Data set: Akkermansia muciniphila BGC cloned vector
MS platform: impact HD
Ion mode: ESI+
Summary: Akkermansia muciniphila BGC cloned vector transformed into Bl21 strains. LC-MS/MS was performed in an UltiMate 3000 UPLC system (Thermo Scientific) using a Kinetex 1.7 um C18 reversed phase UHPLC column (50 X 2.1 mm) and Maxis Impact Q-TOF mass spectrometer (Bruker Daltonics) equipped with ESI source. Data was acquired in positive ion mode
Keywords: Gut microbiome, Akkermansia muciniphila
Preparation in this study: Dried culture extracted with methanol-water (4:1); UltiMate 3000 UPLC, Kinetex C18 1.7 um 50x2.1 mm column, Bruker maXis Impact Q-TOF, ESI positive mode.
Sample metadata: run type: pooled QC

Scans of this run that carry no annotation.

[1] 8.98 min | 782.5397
High, 50-100%: 782.541
Mid, 10-50%: 198.976; 779.482; 780.487
Low, 0-10%: 117.092; 195.005; 216.984; 380.250; 396.925; 409.266; 416.271; 435.279; 438.293; 454.983; 458.803; 473.986; 487.324; 554.369; 583.397; 641.428; 670.454; 699.474

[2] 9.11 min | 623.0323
High, 50-100%: 540.007; 623.031
Mid, 10-50%: 331.957; 393.971; 413.979; 415.974; 455.990; 475.994; 477.987; 558.013
Low, 0-10%: 204.975; 237.117; 247.931; 289.942; 291.941; 351.959; 391.973; 457.983; 478.990; 541.008; 620.450; 621.427

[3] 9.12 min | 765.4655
High, 50-100%: 198.973; 765.465
Mid, 10-50%: 216.984; 763.448
Low, 0-10%: 99.078; 158.965; 195.006; 199.983; 299.194; 437.207; 487.245; 489.259; 509.219; 511.250; 691.428

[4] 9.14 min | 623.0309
High, 50-100%: 540.005; 623.032
Mid, 10-50%: 393.972; 413.978; 475.995; 477.989; 541.010; 558.017
Low, 0-10%: 226.950; 331.957; 333.954; 351.962; 373.964; 395.967; 415.972; 455.986; 457.982; 602.023; 621.456

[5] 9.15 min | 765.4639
High, 50-100%: 765.465
Mid, 10-50%: 195.003; 198.975; 763.448
Low, 0-10%: 157.121; 216.983; 226.952; 301.206; 487.238; 575.506; 625.521; 747.455; 762.507

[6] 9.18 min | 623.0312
High, 50-100%: 540.005; 623.032
Mid, 10-50%: 331.955; 393.972; 413.978; 455.986; 475.994; 477.990; 558.015
Low, 0-10%: 216.926; 226.953; 287.954; 289.945; 290.930; 333.951; 351.959; 415.975; 457.979; 478.992; 541.008; 559.027; 621.432

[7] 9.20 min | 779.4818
High, 50-100%: 198.974; 779.482
Mid, 10-50%: 216.986
Low, 0-10%: 158.964; 195.003; 226.953; 301.211; 313.209; 409.265; 454.970; 489.259; 496.330; 501.256; 502.253; 523.241; 525.347; 554.367; 589.518; 612.405; 612.918; 705.440; 777.507

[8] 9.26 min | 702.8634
High, 50-100%: 226.952
Mid, 10-50%: 158.964; 362.924
Low, 0-10%: 90.977; 227.955; 294.941; 430.911; 563.505; 564.511

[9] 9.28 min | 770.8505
High, 50-100%: 195.004; 226.952
Mid, 10-50%: 158.964; 362.925; 430.914; 577.519
Low, 0-10%: 90.978; 222.012; 294.937; 489.258; 498.908; 575.515; 578.518; 599.503; 600.503; 767.474; 768.493

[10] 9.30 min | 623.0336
High, 50-100%: 540.005; 623.032
Mid, 10-50%: 393.970; 455.989; 475.992; 477.988; 558.016
Low, 0-10%: 269.938; 289.944; 331.954; 351.959; 353.954; 395.968; 413.976; 415.974; 457.981; 478.985; 541.013

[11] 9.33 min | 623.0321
High, 50-100%: 540.006; 623.033
Mid, 10-50%: 393.971; 413.979; 415.974; 455.988; 475.995; 477.989; 558.015
Low, 0-10%: 125.991; 289.944; 290.926; 331.953; 351.960; 353.956; 395.966; 457.988; 541.011

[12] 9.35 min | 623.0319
High, 50-100%: 540.006; 623.032
Mid, 10-50%: 393.971; 413.978; 415.972; 455.987; 475.995; 477.990; 558.017
Low, 0-10%: 290.926; 331.952; 333.951; 351.961; 353.956; 457.983; 478.990; 541.010; 559.021
